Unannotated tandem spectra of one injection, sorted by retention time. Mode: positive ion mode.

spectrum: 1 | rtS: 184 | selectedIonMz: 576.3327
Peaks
119.0848/342,
133.0641/82,
263.1275/122,
397.2027/116,
411.1817/101,
531.2745/999,
558.4590/44,
576.3357/493
$$$$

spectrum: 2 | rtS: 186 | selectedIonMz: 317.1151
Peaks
97.1061/126,
98.9745/95,
196.9429/179,
256.9623/999,
263.2337/104,
274.9746/443,
281.2437/429,
282.2484/322,
292.9804/55,
317.1168/854
$$$$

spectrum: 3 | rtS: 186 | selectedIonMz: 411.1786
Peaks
88.1167/41,
95.0839/43,
133.0637/434,
329.2440/937,
351.3056/785,
393.3330/175,
411.1806/999
$$$$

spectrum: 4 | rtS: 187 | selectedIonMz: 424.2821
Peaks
323.2242/999,
341.2350/428,
364.2496/101,
392.3243/42,
424.2859/124
$$$$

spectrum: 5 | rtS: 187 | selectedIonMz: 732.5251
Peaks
177.0903/254,
184.0756/17,
221.1172/19,
547.3186/68,
732.5246/999
$$$$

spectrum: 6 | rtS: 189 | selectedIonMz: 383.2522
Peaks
301.1413/47,
323.2260/999,
341.2374/399,
359.2492/41,
383.2538/180
$$$$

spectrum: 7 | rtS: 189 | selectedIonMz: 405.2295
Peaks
67.0571/33,
95.0884/50,
137.1341/35,
153.1322/27,
163.1108/21,
279.2307/45,
289.2475/18,
293.2565/28,
323.2268/425,
327.2850/39,
341.2382/292,
345.2142/70,
345.3022/111,
405.2289/999
$$$$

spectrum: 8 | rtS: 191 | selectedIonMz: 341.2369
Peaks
71.0884/48,
81.0683/62,
95.0874/80,
123.1148/46,
147.1144/56,
152.0600/52,
161.1315/63,
165.0683/64,
245.2258/108,
253.2494/96,
263.2361/169,
281.2461/680,
299.2581/222,
301.1449/62,
304.8988/62,
309.2852/75,
323.2243/999,
341.2373/529
$$$$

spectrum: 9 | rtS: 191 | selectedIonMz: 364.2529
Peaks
149.0204/66,
253.2525/77,
254.2526/91,
255.2595/185,
273.2702/70,
323.2257/999,
327.2896/61,
328.2909/49,
329.2949/807,
341.2361/405,
346.3031/75,
347.3063/416,
359.2502/67
$$$$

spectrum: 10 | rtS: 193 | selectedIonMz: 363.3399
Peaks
57.0720/44,
253.2514/48,
254.2556/231,
272.2659/55,
328.2928/999,
346.3035/418
$$$$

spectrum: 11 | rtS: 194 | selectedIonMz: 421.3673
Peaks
146.9797/8,
169.0281/20,
309.2114/18,
321.1420/6,
326.0311/25,
339.2068/67,
357.2163/20,
361.1294/7,
380.2297/7,
421.3641/999
$$$$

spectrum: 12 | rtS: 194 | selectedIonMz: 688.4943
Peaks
133.0750/14,
177.0904/196,
184.0732/30,
227.1255/41,
415.2378/24,
505.3769/9,
603.3652/53,
603.3762/19,
629.4717/29,
630.4793/67,
647.4540/89,
688.5023/999
$$$$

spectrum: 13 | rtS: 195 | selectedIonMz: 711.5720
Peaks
367.2822/999,
651.5443/58,
711.5786/116
$$$$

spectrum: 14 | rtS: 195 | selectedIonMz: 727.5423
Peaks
309.2091/119,
327.2191/48,
383.2480/46,
443.2681/141,
667.5198/999,
727.5413/68
$$$$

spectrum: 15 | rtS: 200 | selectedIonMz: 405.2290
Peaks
293.2493/35,
307.2648/71,
323.2229/73,
341.2352/94,
387.3266/120,
405.2315/999
$$$$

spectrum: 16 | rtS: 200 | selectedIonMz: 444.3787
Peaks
59.0620/803,
59.0723/127,
59.0832/87,
199.1635/80,
310.2145/199,
311.2951/150,
311.3092/100,
323.2258/167,
324.2290/921,
325.3234/204,
341.2359/174,
342.2379/244,
345.3111/105,
381.3683/74,
384.2498/203,
444.3723/999
$$$$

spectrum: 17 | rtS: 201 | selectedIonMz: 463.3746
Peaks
177.0875/34,
179.0670/34,
193.0845/23,
301.1394/15,
342.0159/117,
403.3616/68,
430.0941/70,
445.3742/288,
445.4045/62,
463.3791/999
$$$$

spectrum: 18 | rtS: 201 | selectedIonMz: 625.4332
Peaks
59.0622/90,
165.0910/150,
181.0849/52,
223.0580/116,
432.3875/41,
505.2355/88,
565.2172/93,
565.2476/324,
565.3571/185,
625.4337/999
$$$$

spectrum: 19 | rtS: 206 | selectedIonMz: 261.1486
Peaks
54.9868/47,
98.9751/999,
99.9771/295,
116.9859/68,
140.0027/187,
141.0035/244,
158.9940/159,
159.0300/612,
159.9984/120,
160.0364/431,
177.0490/168,
178.0466/42,
201.0684/224
$$$$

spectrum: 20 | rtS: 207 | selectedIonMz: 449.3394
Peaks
59.0617/999,
431.3556/260,
431.4092/260,
449.3337/559
$$$$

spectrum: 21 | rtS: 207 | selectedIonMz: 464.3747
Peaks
74.0977/999,
171.1387/252,
177.0890/289,
178.0965/129,
184.0710/131,
306.2833/338,
428.3627/949,
446.3665/400,
446.3976/306
$$$$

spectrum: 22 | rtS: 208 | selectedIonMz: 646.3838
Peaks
210.0466/44,
219.1792/59,
241.1421/18,
270.1808/47,
382.1708/83,
428.2150/109,
644.2739/38,
646.3829/999
$$$$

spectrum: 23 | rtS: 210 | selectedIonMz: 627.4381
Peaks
59.0627/104,
88.1136/70,
567.3912/303,
609.4346/26,
627.4385/999
$$$$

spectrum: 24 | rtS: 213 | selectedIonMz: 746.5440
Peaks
177.0916/192,
177.1091/40,
184.0721/49,
729.3366/33,
746.5427/999
$$$$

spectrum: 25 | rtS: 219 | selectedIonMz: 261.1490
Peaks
54.9922/78,
98.9742/999,
98.9866/235,
99.9776/79,
131.0839/240,
140.0000/186,
140.9635/187,
141.0046/778,
158.0132/264,
158.9944/198,
159.0310/198,
160.0350/133,
178.0428/210,
201.0631/297
$$$$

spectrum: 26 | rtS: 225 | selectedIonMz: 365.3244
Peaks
88.1134/39,
99.0616/9,
133.1012/10,
203.0497/93,
291.2904/53,
320.2942/8,
365.3211/999
$$$$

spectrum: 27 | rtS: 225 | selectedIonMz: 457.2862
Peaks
173.0414/85,
289.0980/150,
303.2200/75,
323.2243/329,
337.2394/118,
341.2374/32,
345.1588/232,
355.2525/130,
397.2589/77,
397.2875/284,
401.2209/791,
457.2877/999
$$$$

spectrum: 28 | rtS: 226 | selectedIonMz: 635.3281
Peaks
163.1084/26,
215.1435/21,
219.1736/48,
223.0508/32,
241.1926/17,
271.2043/14,
279.1117/14,
283.1025/9,
297.1209/19,
335.1729/24,
355.2226/11,
361.0961/58,
467.1325/95,
475.3485/12,
523.1962/187,
579.2610/224,
633.2809/14,
635.3235/999
$$$$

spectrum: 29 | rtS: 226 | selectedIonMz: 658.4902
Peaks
133.0648/25,
177.0894/342,
317.1736/15,
459.2585/52,
598.4191/54,
658.4867/999
$$$$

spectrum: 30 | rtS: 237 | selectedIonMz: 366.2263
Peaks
88.0763/194,
88.1123/999,
279.0955/62,
366.2318/54
$$$$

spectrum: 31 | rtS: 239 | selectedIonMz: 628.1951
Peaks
223.0616/187,
225.0438/42,
267.0007/287,
281.0513/311,
297.0836/100,
307.1090/97,
341.0172/616,
355.0693/899,
371.0999/999,
429.0881/288,
445.1156/195,
546.3594/162,
628.1913/737
$$$$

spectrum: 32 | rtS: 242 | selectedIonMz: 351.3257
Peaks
67.0562/115,
107.0869/109,
121.0265/116,
127.0738/79,
149.0214/947,
203.1790/200,
333.3143/416,
351.3271/999
$$$$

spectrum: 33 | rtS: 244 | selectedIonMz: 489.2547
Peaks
160.9924/28,
187.1019/89,
204.9790/281,
222.9928/244,
283.0163/73,
317.1031/399,
335.1187/319,
377.1296/85,
457.3303/186,
471.4124/142,
489.2500/999
$$$$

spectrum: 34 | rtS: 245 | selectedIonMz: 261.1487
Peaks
98.9752/999,
99.9758/59,
137.0977/138,
139.9999/443,
141.0051/172,
159.0142/56,
159.0326/149,
160.0384/205,
200.9714/125
$$$$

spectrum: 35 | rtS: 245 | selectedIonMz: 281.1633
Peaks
121.0287/42,
149.0222/546,
150.0267/692,
151.0278/999,
205.0857/43,
207.0923/103
$$$$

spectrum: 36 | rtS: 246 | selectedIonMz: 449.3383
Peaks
59.0619/999,
414.3389/46,
449.3386/508
$$$$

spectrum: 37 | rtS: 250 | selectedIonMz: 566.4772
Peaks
88.1126/539,
175.1477/51,
287.2730/62,
369.3516/999,
419.3576/84,
461.3649/43,
479.3775/265,
548.3785/110,
548.4120/42,
566.4782/862
$$$$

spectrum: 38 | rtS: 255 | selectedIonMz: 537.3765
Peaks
59.0623/17,
197.0781/31,
281.0516/11,
282.0477/23,
300.0619/12,
417.2866/21,
433.3023/14,
451.3084/27,
477.2275/15,
477.3009/15,
477.3508/15,
477.4283/14,
487.4179/15,
495.2197/10,
519.2767/10,
519.4182/37,
519.4819/39,
537.3766/999
$$$$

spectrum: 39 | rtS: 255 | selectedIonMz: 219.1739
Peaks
54.9878/43,
71.9522/25,
98.9752/493,
117.0686/30,
119.0869/48,
131.0885/25,
133.0988/64,
145.0649/21,
145.1000/39,
147.1162/21,
158.9955/22,
159.0326/137,
161.0977/48,
161.1324/37,
173.0957/27,
177.0423/50,
203.1426/304,
219.1730/999
$$$$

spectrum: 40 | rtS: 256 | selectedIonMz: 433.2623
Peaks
119.0865/49,
120.0928/99,
351.2496/168,
416.2144/183,
433.2582/999
$$$$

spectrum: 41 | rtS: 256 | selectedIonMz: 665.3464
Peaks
115.0553/31,
117.0680/23,
119.0848/207,
133.0629/56,
235.1497/88,
237.1611/246,
251.1454/34,
279.1218/42,
411.1722/44,
413.1924/44,
429.1798/15,
605.4320/136,
605.4540/35,
665.3494/999
$$$$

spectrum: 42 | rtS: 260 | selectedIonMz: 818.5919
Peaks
184.0725/201,
635.4636/56,
759.4570/70,
800.5812/231,
818.5914/999
$$$$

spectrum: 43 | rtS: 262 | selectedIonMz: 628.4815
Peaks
133.0624/34,
177.0904/427,
415.2351/96,
477.3592/34,
485.3393/42,
569.3612/229,
611.4314/89,
628.4803/999
$$$$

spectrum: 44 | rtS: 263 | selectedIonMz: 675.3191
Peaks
184.0717/41,
285.1685/14,
397.2932/13,
563.2136/13,
615.1745/33,
615.4196/13,
615.4525/23,
615.8205/10,
619.2768/17,
639.4602/10,
657.1259/14,
675.3190/999
$$$$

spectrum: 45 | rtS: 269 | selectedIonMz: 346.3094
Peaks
98.9832/147,
252.9987/20,
286.1734/64,
302.9729/44,
303.0122/44,
329.0083/114,
346.3087/999
$$$$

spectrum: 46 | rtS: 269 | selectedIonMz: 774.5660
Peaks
184.0729/315,
756.5548/999,
774.5656/605
$$$$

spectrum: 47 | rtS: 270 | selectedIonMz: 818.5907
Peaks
184.0726/183,
613.4806/12,
635.4630/51,
678.4774/14,
718.5041/25,
737.4736/15,
759.4574/75,
782.5750/9,
800.5826/101,
818.5913/999
$$$$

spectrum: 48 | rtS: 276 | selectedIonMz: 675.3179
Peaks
184.0725/603,
185.0758/223,
186.0766/75,
657.5334/33,
675.3192/999
$$$$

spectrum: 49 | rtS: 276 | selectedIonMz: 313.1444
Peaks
91.0542/852,
121.0289/84,
149.0217/999,
205.0843/314,
296.2029/42
$$$$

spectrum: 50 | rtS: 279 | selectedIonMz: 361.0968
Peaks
67.0563/47,
83.0548/63,
117.0113/38,
159.0798/110,
164.0778/45,
165.0297/60,
195.0580/49,
215.1406/151,
220.9727/69,
223.0515/252,
223.0674/52,
241.0688/180,
249.0686/73,
258.9965/93,
279.1157/354,
301.1408/101,
305.0338/152,
361.0969/999
$$$$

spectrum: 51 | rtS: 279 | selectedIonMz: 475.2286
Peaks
147.0199/103,
147.1137/47,
231.0075/55,
306.0344/48,
361.0955/45,
362.1039/45,
363.1070/129,
363.1998/46,
417.1570/78,
418.1639/293,
419.1651/999,
419.2344/80,
419.2657/43,
475.2288/629
$$$$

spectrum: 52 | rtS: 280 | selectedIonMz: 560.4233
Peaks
88.1125/269,
361.1910/25,
397.3015/19,
397.3311/14,
473.3196/42,
525.4099/16,
526.9023/16,
560.4235/999
$$$$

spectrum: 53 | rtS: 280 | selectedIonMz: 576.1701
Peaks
88.1140/48,
279.2425/61,
299.0244/74,
315.0606/90,
463.0518/411,
479.0804/961,
497.0901/121,
520.1085/976,
535.1498/84,
541.4761/51,
559.4707/300,
576.1711/999
$$$$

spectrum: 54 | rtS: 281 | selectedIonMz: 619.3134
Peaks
195.1144/999
$$$$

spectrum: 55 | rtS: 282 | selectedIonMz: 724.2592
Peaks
102.1275/125,
103.1313/47,
184.0733/47,
510.1909/63,
511.1865/59,
567.2516/57,
621.3085/84,
622.3119/271,
623.3165/814,
667.1976/63,
683.2318/999,
724.2588/299
$$$$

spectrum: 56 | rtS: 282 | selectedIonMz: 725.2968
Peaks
643.2913/999,
684.2352/215,
725.2924/402
$$$$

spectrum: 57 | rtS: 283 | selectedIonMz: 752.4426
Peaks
132.1382/887,
621.3135/122,
643.2963/81,
752.4417/999
$$$$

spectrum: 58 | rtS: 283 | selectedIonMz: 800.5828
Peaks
184.0726/313,
782.5677/999,
800.5771/603
$$$$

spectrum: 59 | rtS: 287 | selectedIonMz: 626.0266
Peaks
215.1446/70,
223.0525/226,
244.9973/56,
271.2072/101,
279.1151/185,
280.1184/55,
297.1252/55,
335.1774/51,
377.0935/72,
397.0613/106,
433.1558/179,
453.1247/264,
454.1300/146,
509.1884/364,
510.1897/409,
565.2492/157,
566.2540/999,
621.3125/286
$$$$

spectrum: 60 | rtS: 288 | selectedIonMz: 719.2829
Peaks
184.0731/616,
659.2632/36,
701.5615/54,
719.2806/999
$$$$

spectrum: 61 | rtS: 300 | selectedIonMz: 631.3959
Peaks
208.0466/25,
386.2614/25,
472.3301/42,
571.2904/20,
571.3545/20,
631.4030/999
$$$$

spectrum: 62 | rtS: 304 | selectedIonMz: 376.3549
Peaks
256.9632/232,
274.9730/116,
317.0232/81,
376.3566/999
$$$$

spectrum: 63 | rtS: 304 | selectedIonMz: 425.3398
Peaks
88.1104/28,
298.9911/51,
393.3332/132,
408.3933/30,
425.3384/999
$$$$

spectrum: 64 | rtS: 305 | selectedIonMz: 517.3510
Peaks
403.3202/19,
429.3371/30,
431.3135/70,
457.3361/22,
467.3518/36,
473.3571/57,
485.3572/63,
485.3806/11,
489.3602/21,
499.3739/141,
517.3508/999
$$$$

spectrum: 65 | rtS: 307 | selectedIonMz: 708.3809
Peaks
88.0776/47,
88.1117/753,
184.0663/85,
262.2487/60,
474.4666/142,
492.4825/50,
514.4608/999,
638.4561/472,
648.4608/58
$$$$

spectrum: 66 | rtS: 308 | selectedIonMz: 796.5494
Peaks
184.0721/109,
514.4540/13,
613.4445/10,
613.4774/95,
697.5279/29,
698.5280/11,
714.4981/14,
737.4740/108,
756.4966/5,
778.5630/9,
778.5833/11,
796.5498/999
$$$$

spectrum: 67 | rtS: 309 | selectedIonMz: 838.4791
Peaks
184.0736/67,
637.5137/61,
639.4639/41,
655.4923/314,
697.5259/66,
698.5327/68,
761.4733/20,
778.5107/43,
778.5429/20,
779.4860/439,
808.5007/27,
820.5886/173,
838.4831/999
$$$$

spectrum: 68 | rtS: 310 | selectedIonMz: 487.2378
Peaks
57.0721/69,
147.0195/173,
147.1151/61,
165.0268/65,
210.9959/100,
361.0923/78,
417.1609/999,
427.3613/228,
487.2431/347
$$$$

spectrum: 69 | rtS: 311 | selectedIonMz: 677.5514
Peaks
184.0729/523,
185.0759/171,
186.0773/86,
677.5522/999
$$$$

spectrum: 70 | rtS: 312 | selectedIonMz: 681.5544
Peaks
468.4754/23,
474.4702/17,
492.4805/28,
498.4881/202,
509.1846/20,
621.3116/72,
622.4806/400,
681.5544/999
$$$$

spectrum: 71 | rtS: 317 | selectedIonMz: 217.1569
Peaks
57.0715/83,
98.9755/96,
105.0743/19,
128.0621/64,
133.1036/11,
146.0733/32,
155.0744/18,
157.0234/30,
159.0796/30,
161.0975/228,
172.0857/25,
187.1073/26,
217.1579/999
$$$$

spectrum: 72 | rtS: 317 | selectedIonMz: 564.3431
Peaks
217.1629/27,
219.1735/628,
260.1642/215,
346.1762/455,
564.3447/999
$$$$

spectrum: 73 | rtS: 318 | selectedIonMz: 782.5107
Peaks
184.0724/28,
217.1595/14,
219.1740/99,
260.1641/93,
303.1696/33,
346.1752/100,
500.4826/39,
540.4777/287,
541.4750/31,
564.3420/119,
664.4695/155,
665.4745/69,
697.5225/23,
700.4888/12,
723.5393/34,
724.5438/158,
764.5613/88,
782.5120/999
$$$$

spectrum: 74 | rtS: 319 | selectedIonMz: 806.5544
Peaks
184.0727/136,
222.0893/18,
537.3400/16,
540.4871/13,
550.3516/26,
621.4442/11,
623.5054/38,
650.4417/15,
661.4669/109,
662.4808/11,
664.4638/15,
665.4771/79,
689.4641/18,
724.5455/244,
747.4949/90,
760.5330/18,
788.5510/14,
806.5554/999
$$$$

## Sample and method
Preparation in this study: Serum lipid extraction.
Study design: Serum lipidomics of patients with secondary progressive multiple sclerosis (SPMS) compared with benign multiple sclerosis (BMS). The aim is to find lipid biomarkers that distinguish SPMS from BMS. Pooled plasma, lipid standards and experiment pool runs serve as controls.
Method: LC-QTOF positive mode
Run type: pooled QC
Data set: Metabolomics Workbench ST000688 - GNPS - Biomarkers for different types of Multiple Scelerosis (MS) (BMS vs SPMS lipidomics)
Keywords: Metabolomics Workbench, ST000688, MS analysis
